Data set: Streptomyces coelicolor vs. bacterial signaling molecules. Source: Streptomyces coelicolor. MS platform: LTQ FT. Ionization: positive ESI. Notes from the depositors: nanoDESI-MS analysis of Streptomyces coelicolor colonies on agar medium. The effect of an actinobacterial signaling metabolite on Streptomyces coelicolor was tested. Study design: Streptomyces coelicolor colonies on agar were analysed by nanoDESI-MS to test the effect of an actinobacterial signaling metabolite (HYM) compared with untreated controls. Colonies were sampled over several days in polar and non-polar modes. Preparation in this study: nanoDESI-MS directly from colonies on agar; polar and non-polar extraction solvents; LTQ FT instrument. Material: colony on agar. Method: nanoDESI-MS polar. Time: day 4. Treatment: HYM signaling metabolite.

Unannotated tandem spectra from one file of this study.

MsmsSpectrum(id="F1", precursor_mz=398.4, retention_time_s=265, peakList=[(161.0, 8), (162.1, 8), (163.1, 8), (201.1, 8), (206.9, 50), (224.2, 4), (225.2, 5), (230.0, 6), (239.2, 5), (240.0, 14), (241.1, 12), (242.1, 7), (250.2, 4), (251.2, 10), (253.1, 4), (254.2, 6), (255.1, 15), (256.0, 9), (270.0, 5), (330.3, 4), (339.2, 5), (340.8, 5), (351.2, 5), (352.2, 12), (353.3, 16), (354.3, 6), (355.3, 5), (365.2, 19), (366.3, 4), (369.3, 41), (370.3, 4), (379.2, 52), (380.2, 85), (381.2, 28), (382.2, 100), (383.3, 5)])

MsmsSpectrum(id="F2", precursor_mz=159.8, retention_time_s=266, peakList=[(98.8, 6), (99.9, 6), (112.9, 100), (113.9, 14), (115.0, 2), (116.9, 15), (132.0, 3), (142.0, 2)])

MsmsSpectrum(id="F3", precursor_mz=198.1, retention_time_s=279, peakList=[(85.9, 2), (95.0, 3), (97.0, 3), (122.9, 4), (126.0, 2), (136.9, 3), (137.8, 30), (141.1, 3), (151.9, 9), (152.5, 2), (153.1, 7), (154.0, 100), (154.9, 25), (155.8, 3), (157.0, 5), (158.2, 2), (163.1, 4), (163.9, 3), (168.1, 3), (168.9, 36), (169.9, 13), (170.9, 4), (179.0, 9), (179.9, 24), (180.9, 75), (182.0, 3)])

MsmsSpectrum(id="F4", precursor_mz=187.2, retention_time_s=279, peakList=[(59.9, 4), (70.0, 3), (126.8, 8), (146.0, 7), (158.0, 4), (159.1, 4), (167.9, 71), (168.8, 100), (169.8, 21), (172.0, 3)])

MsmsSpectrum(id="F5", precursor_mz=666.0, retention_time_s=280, peakList=[(341.0, 8), (423.1, 10), (463.3, 8), (465.3, 18), (476.2, 12), (477.3, 7), (478.2, 12), (480.1, 15), (493.2, 27), (494.2, 8), (505.2, 10), (507.2, 14), (520.2, 25), (521.2, 10), (522.2, 9), (523.1, 100), (524.2, 27), (525.1, 12), (538.2, 20), (549.3, 9), (550.3, 28), (567.3, 23), (590.2, 35), (591.2, 16), (592.1, 8), (603.1, 12), (605.2, 85), (606.2, 29), (607.3, 12), (619.2, 56), (620.2, 27), (621.3, 12), (623.2, 9), (647.3, 98), (648.3, 35), (649.2, 13)])

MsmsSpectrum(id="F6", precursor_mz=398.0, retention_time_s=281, peakList=[(161.1, 11), (162.0, 8), (201.1, 8), (207.0, 58), (225.2, 5), (230.0, 8), (239.2, 6), (240.2, 17), (241.1, 16), (242.2, 7), (246.0, 5), (250.2, 5), (251.3, 10), (252.1, 5), (253.2, 5), (254.2, 11), (255.1, 15), (256.1, 8), (263.2, 5), (302.4, 5), (330.2, 6), (351.3, 5), (352.2, 11), (353.2, 19), (354.2, 9), (355.2, 7), (365.2, 18), (366.4, 5), (369.3, 55), (370.4, 7), (379.1, 90), (380.2, 83), (381.2, 30), (382.2, 100), (383.3, 6), (388.3, 8)])

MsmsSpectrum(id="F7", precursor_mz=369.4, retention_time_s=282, peakList=[(213.1, 18), (214.1, 7), (227.1, 3), (276.2, 3), (277.3, 11), (302.2, 29), (340.3, 7), (340.9, 7), (341.4, 98), (342.5, 3), (350.5, 3), (351.3, 41), (352.2, 100), (353.3, 12)])

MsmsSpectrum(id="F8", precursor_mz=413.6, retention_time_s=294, peakList=[(206.9, 5), (222.9, 8), (230.0, 2), (246.0, 3), (255.1, 3), (256.1, 4), (257.1, 3), (301.1, 6), (352.2, 3), (367.1, 8), (369.3, 2), (378.3, 3), (379.3, 7), (380.3, 56), (381.3, 11), (382.2, 3), (384.2, 5), (384.8, 5), (394.3, 16), (395.2, 16), (396.2, 17), (397.2, 100), (398.3, 10), (404.2, 5)])

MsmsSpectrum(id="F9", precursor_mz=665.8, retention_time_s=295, peakList=[(423.0, 11), (463.2, 12), (465.2, 13), (476.2, 15), (477.2, 11), (480.1, 14), (493.2, 22), (505.2, 11), (507.3, 12), (520.2, 23), (521.2, 12), (522.2, 11), (523.1, 100), (524.1, 37), (525.2, 19), (538.2, 23), (539.3, 8), (542.0, 11), (550.3, 24), (567.2, 19), (590.2, 34), (591.3, 12), (592.2, 8), (603.3, 17), (604.3, 10), (605.3, 93), (606.2, 34), (607.3, 8), (619.3, 55), (620.2, 22), (621.2, 11), (623.3, 8), (646.1, 10), (647.2, 92), (648.2, 37), (649.3, 17)])

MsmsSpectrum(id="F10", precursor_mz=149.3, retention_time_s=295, peakList=[(101.8, 13), (129.9, 100), (130.9, 12)])

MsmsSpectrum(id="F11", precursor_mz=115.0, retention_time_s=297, peakList=[(69.9, 100), (71.9, 2), (73.0, 5), (82.9, 6), (84.0, 39), (84.9, 30), (86.9, 9), (96.0, 13), (96.9, 29)])

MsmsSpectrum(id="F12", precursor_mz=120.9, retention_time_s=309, peakList=[(73.8, 25), (79.0, 6), (91.0, 5), (91.9, 8), (92.8, 100), (93.9, 9), (101.8, 29), (102.8, 48), (104.0, 6)])

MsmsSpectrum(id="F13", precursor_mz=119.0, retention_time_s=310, peakList=[(57.8, 74), (58.8, 74), (71.8, 100), (72.8, 7), (77.0, 4), (78.9, 4), (90.8, 77), (93.0, 44), (100.0, 4), (100.8, 8), (102.0, 12), (102.8, 25)])

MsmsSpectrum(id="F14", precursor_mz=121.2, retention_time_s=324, peakList=[(73.8, 10), (78.9, 7), (81.0, 5), (90.9, 6), (91.9, 8), (92.8, 100), (93.9, 10), (94.9, 3), (101.9, 15), (102.8, 36), (103.9, 4)])

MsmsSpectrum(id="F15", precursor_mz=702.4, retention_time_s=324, peakList=[(201.2, 17), (303.4, 10), (319.2, 99), (320.3, 13), (359.1, 16), (360.0, 25), (361.2, 9), (381.3, 9), (382.2, 8), (383.2, 100), (384.2, 18), (386.4, 11), (401.1, 61), (402.2, 9), (478.9, 48), (500.5, 12), (501.4, 72), (502.3, 19), (530.5, 8), (554.1, 9), (555.0, 9), (556.0, 9), (570.1, 10), (572.0, 7), (579.9, 47), (581.3, 10), (582.4, 17), (583.3, 96), (584.3, 27), (628.1, 8), (657.3, 10), (682.9, 24), (683.4, 15), (684.4, 38), (685.3, 11), (686.4, 11)])

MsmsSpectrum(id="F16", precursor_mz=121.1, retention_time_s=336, peakList=[(73.9, 20), (78.8, 6), (80.8, 2), (90.9, 5), (91.8, 5), (92.8, 100), (94.0, 8), (101.9, 20), (102.9, 37), (103.8, 6)])

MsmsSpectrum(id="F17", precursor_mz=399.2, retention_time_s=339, peakList=[(136.1, 3), (163.0, 5), (191.1, 5), (195.1, 3), (206.9, 61), (208.0, 5), (209.0, 2), (230.0, 8), (246.0, 3), (250.1, 100), (264.1, 5), (270.1, 5), (283.1, 2), (298.0, 44), (301.3, 2), (339.2, 2), (352.2, 3), (353.2, 3), (354.1, 3), (355.1, 6), (356.1, 4), (370.2, 8), (380.1, 59), (381.1, 38), (382.0, 48), (383.2, 12), (389.5, 3)])

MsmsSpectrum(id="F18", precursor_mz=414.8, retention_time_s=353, peakList=[(189.0, 4), (207.0, 24), (223.0, 42), (230.0, 4), (245.9, 20), (252.1, 3), (286.1, 2), (301.1, 44), (302.0, 4), (353.5, 2), (354.1, 3), (370.3, 2), (371.4, 3), (379.4, 5), (380.4, 2), (381.3, 41), (382.3, 4), (395.3, 12), (396.1, 48), (397.1, 26), (398.1, 100), (399.2, 6), (404.4, 7), (405.0, 15)])

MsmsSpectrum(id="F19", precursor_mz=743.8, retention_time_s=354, peakList=[(283.2, 4), (284.3, 3), (319.2, 100), (320.2, 24), (326.2, 2), (343.3, 3), (354.7, 2), (401.1, 71), (402.3, 24), (425.2, 84), (426.3, 39), (519.5, 4), (520.5, 5), (543.4, 49), (544.5, 36), (556.2, 2), (573.3, 3), (595.2, 2), (596.2, 3), (597.1, 6), (597.9, 2), (615.2, 2), (622.0, 2), (624.8, 7), (625.4, 71), (626.3, 47), (628.5, 3), (664.1, 2), (699.2, 3), (700.1, 4), (724.9, 11), (725.5, 4), (726.2, 14), (726.9, 5), (727.4, 8), (729.3, 2)])

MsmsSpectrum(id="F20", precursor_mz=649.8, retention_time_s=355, peakList=[(307.1, 8), (319.3, 8), (322.2, 7), (325.1, 20), (365.3, 9), (367.2, 6), (407.2, 11), (429.1, 6), (447.1, 11), (449.2, 15), (460.2, 13), (461.3, 12), (464.2, 9), (477.2, 16), (489.2, 25), (491.2, 7), (504.2, 12), (505.2, 7), (507.2, 69), (508.3, 13), (510.3, 6), (522.2, 14), (549.2, 11), (550.3, 15), (567.3, 16), (574.3, 20), (575.4, 7), (587.2, 12), (589.3, 48), (590.3, 18), (603.3, 48), (604.4, 17), (630.3, 11), (631.2, 100), (632.2, 34), (633.2, 6)])

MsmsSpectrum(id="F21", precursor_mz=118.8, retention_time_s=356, peakList=[(57.8, 58), (58.9, 47), (71.9, 82), (72.8, 3), (76.8, 10), (89.9, 3), (90.8, 100), (91.8, 3), (92.9, 4), (100.0, 3), (100.9, 8), (101.9, 8), (102.9, 2)])

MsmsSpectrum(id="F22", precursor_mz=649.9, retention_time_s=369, peakList=[(307.2, 10), (319.3, 7), (322.2, 6), (325.1, 19), (365.3, 9), (407.2, 11), (447.3, 10), (449.2, 12), (460.2, 10), (461.2, 9), (462.2, 5), (464.3, 10), (477.3, 20), (489.2, 18), (490.2, 6), (491.3, 6), (504.2, 12), (505.2, 8), (506.2, 6), (507.2, 65), (508.3, 13), (522.1, 14), (549.3, 12), (550.3, 17), (566.2, 6), (567.3, 18), (574.3, 20), (575.3, 6), (587.3, 10), (589.2, 42), (590.3, 11), (603.3, 45), (604.3, 13), (630.3, 10), (631.3, 100), (632.3, 30)])

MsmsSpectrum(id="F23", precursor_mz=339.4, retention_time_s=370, peakList=[(111.0, 3), (123.0, 2), (142.1, 3), (149.0, 4), (156.1, 3), (163.0, 3), (170.1, 3), (177.0, 3), (181.1, 2), (184.1, 4), (191.1, 2), (192.0, 6), (195.2, 3), (198.1, 4), (210.1, 2), (212.1, 6), (226.2, 6), (227.0, 2), (240.1, 6), (241.1, 2), (254.3, 6), (268.1, 5), (279.0, 2), (282.2, 2), (293.0, 2), (296.3, 3), (303.3, 43), (304.2, 17), (320.2, 15), (321.2, 100), (322.2, 39), (323.2, 2)])

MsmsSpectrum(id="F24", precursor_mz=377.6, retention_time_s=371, peakList=[(161.0, 9), (217.2, 16), (223.2, 9), (230.0, 63), (231.0, 24), (231.8, 9), (236.0, 9), (237.0, 100), (238.1, 29), (239.2, 14), (248.0, 9), (249.1, 19), (250.1, 13), (251.1, 9), (252.1, 14), (261.1, 15), (262.2, 9), (278.1, 20), (279.2, 9), (286.3, 13), (292.2, 10), (295.3, 23), (306.1, 30), (320.1, 34), (321.2, 14), (332.1, 9), (334.2, 36), (335.1, 14), (348.2, 14), (349.1, 14), (350.3, 23), (358.1, 52), (359.1, 68), (360.1, 69), (361.2, 18), (363.1, 14)])

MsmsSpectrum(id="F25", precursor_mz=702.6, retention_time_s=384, peakList=[(201.1, 19), (303.3, 5), (319.1, 85), (360.0, 9), (361.1, 6), (383.1, 79), (401.3, 46), (479.0, 38), (479.9, 5), (484.5, 4), (501.3, 80), (502.4, 9), (547.9, 5), (554.2, 7), (556.1, 8), (570.1, 6), (572.2, 7), (573.4, 15), (580.1, 7), (583.3, 100), (584.4, 11), (599.1, 4), (627.8, 7), (644.3, 4), (657.3, 22), (658.2, 4), (658.8, 4), (665.2, 11), (671.3, 7), (673.3, 5), (683.2, 42), (684.2, 36), (685.1, 23), (686.0, 10), (689.6, 4), (691.8, 4)])

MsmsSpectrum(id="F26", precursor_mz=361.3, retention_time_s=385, peakList=[(191.0, 5), (199.2, 4), (200.1, 7), (207.0, 9), (213.3, 5), (213.9, 55), (245.1, 41), (246.1, 4), (247.2, 6), (249.1, 14), (252.2, 6), (263.0, 4), (271.9, 23), (279.2, 7), (281.0, 100), (290.2, 7), (294.0, 5), (300.0, 10), (301.0, 6), (303.2, 12), (304.2, 16), (305.2, 8), (314.0, 7), (316.2, 5), (317.2, 13), (324.9, 15), (330.0, 7), (342.1, 63), (343.1, 56), (344.1, 35), (345.1, 9), (346.4, 5), (351.3, 10), (352.3, 10), (353.7, 8), (354.3, 6)])

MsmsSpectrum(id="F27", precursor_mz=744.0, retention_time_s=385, peakList=[(283.2, 5), (284.1, 2), (303.3, 2), (319.2, 99), (320.3, 14), (343.3, 2), (383.3, 3), (401.2, 71), (402.3, 13), (425.2, 100), (426.3, 24), (519.4, 5), (543.3, 65), (544.5, 18), (596.1, 2), (597.1, 4), (613.1, 3), (625.3, 67), (626.4, 27), (670.9, 3), (683.3, 3), (696.6, 2), (698.6, 2), (700.2, 7), (700.9, 2), (722.6, 2), (724.1, 3), (724.6, 3), (725.2, 24), (726.1, 31), (727.1, 8)])

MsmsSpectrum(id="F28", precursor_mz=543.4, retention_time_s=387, peakList=[(165.0, 2), (201.1, 47), (343.4, 91), (344.3, 5), (425.3, 100), (426.2, 37), (528.3, 3)])

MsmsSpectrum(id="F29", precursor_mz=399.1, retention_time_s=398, peakList=[(163.1, 4), (191.1, 2), (195.0, 4), (206.9, 41), (208.9, 2), (230.1, 7), (250.0, 100), (264.1, 5), (267.1, 2), (268.1, 2), (270.1, 4), (283.2, 5), (284.2, 4), (298.0, 43), (338.2, 3), (339.1, 4), (354.1, 6), (356.2, 2), (362.2, 4), (370.3, 7), (376.2, 2), (380.1, 58), (381.1, 61), (382.1, 34), (383.0, 10), (383.5, 4), (389.1, 5), (389.6, 4), (390.7, 3)])

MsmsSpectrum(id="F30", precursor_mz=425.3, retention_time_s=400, peakList=[(175.1, 5), (201.0, 12), (236.1, 4), (237.0, 100), (238.0, 9), (256.2, 7), (265.0, 30), (266.0, 36), (267.1, 5), (282.1, 18), (310.1, 26), (334.1, 5), (364.2, 7), (365.1, 17), (366.2, 7), (376.0, 5), (378.1, 19), (379.2, 6), (380.2, 5), (381.2, 5), (382.2, 4), (392.2, 37), (393.3, 12), (394.3, 24), (396.2, 9), (397.3, 5), (398.2, 5), (402.5, 5), (406.2, 37), (407.2, 36), (408.2, 49), (409.2, 100), (410.2, 22), (411.2, 7), (415.5, 10), (416.2, 5)])

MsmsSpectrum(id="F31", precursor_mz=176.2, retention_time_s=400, peakList=[(59.8, 45), (111.9, 3), (114.0, 2), (115.9, 37), (116.9, 2), (130.0, 27), (131.0, 3), (131.9, 2), (147.0, 4), (148.0, 3), (148.9, 3), (156.9, 100), (157.9, 78), (159.0, 45)])

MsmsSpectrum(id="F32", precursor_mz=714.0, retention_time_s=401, peakList=[(267.0, 9), (303.2, 92), (304.3, 14), (319.2, 27), (370.1, 9), (371.2, 8), (385.3, 100), (386.3, 21), (395.3, 54), (396.4, 9), (401.3, 12), (411.2, 9), (512.4, 11), (513.4, 45), (514.5, 9), (529.5, 22), (565.4, 12), (566.3, 41), (567.2, 20), (568.0, 7), (582.1, 12), (594.3, 18), (595.4, 86), (596.4, 15), (597.4, 8), (598.3, 10), (599.3, 8), (609.4, 9), (624.0, 8), (668.3, 33), (669.3, 15), (670.3, 10), (694.3, 58), (695.2, 78), (696.3, 54), (697.3, 16)])

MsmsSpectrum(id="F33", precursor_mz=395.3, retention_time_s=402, peakList=[(168.1, 6), (182.9, 3), (185.1, 100), (186.1, 20), (201.2, 16), (296.2, 8)])

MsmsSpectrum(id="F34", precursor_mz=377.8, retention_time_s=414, peakList=[(210.0, 4), (222.1, 4), (230.0, 18), (231.0, 9), (236.1, 6), (237.1, 100), (238.0, 26), (239.0, 9), (249.1, 4), (250.1, 7), (251.1, 5), (252.1, 6), (264.1, 8), (265.1, 4), (278.1, 7), (279.2, 6), (281.0, 5), (286.2, 13), (292.2, 8), (293.1, 6), (295.2, 9), (306.1, 10), (320.2, 23), (321.2, 7), (334.2, 16), (335.1, 4), (348.3, 5), (350.3, 13), (351.3, 5), (359.0, 29), (360.1, 34), (361.2, 12), (363.1, 6), (367.7, 4), (368.4, 5), (372.3, 4)])

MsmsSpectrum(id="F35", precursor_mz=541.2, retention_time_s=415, peakList=[(258.1, 4), (343.2, 100), (344.2, 19), (360.3, 19), (369.0, 5), (369.8, 6), (378.1, 4), (379.2, 5), (387.3, 4), (393.0, 4), (394.0, 13), (395.2, 5), (410.1, 6), (421.1, 5), (423.2, 5), (426.2, 6), (429.1, 4), (450.2, 13), (479.1, 5), (479.9, 6), (480.8, 4), (483.4, 5), (494.3, 6), (496.2, 10), (497.3, 10), (510.0, 9), (511.2, 7), (513.4, 4), (518.8, 6), (522.2, 50), (523.2, 61), (524.3, 17), (525.3, 5), (530.7, 5), (531.2, 13), (531.8, 9)])

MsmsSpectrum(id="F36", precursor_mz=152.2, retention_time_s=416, peakList=[(79.0, 2), (80.9, 8), (94.8, 14), (96.0, 6), (97.0, 4), (106.0, 8), (107.0, 4), (108.0, 6), (109.0, 11), (109.8, 100), (110.8, 73), (119.9, 2), (121.0, 2), (122.0, 5), (122.9, 38), (124.0, 29), (124.9, 16), (127.9, 24), (129.0, 9), (129.8, 3), (130.9, 3), (133.0, 10), (133.9, 45), (134.9, 24), (136.0, 5), (142.9, 3)])

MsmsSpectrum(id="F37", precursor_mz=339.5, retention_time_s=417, peakList=[(135.0, 3), (142.0, 2), (149.0, 2), (156.1, 3), (163.1, 3), (170.1, 2), (177.0, 2), (184.1, 3), (191.1, 2), (198.1, 4), (205.1, 3), (212.1, 4), (226.2, 5), (240.1, 5), (241.0, 2), (254.2, 5), (268.3, 5), (282.2, 4), (303.2, 46), (304.2, 4), (320.1, 8), (321.2, 100), (322.1, 13), (323.2, 4)])

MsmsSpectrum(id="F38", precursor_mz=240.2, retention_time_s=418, peakList=[(100.2, 3), (108.7, 3), (128.0, 19), (142.1, 2), (149.0, 4), (156.2, 8), (163.0, 2), (170.1, 5), (184.2, 3), (198.0, 3), (205.1, 46), (206.1, 3), (223.1, 100), (224.3, 7)])

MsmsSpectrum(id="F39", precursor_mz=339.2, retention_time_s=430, peakList=[(123.0, 2), (125.0, 2), (127.9, 2), (142.0, 3), (149.1, 4), (156.0, 3), (163.0, 3), (170.0, 4), (177.1, 4), (184.1, 4), (191.1, 3), (198.2, 4), (212.2, 6), (219.1, 2), (226.1, 5), (240.1, 7), (254.2, 5), (268.2, 5), (282.2, 3), (303.2, 47), (304.2, 11), (320.1, 12), (321.2, 100), (322.2, 22)])

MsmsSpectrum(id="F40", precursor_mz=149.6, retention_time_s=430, peakList=[(80.9, 3), (93.0, 7), (102.9, 13), (106.9, 9), (107.9, 10), (119.9, 4), (120.9, 48), (121.9, 5), (130.9, 100), (131.9, 38), (132.9, 7)])
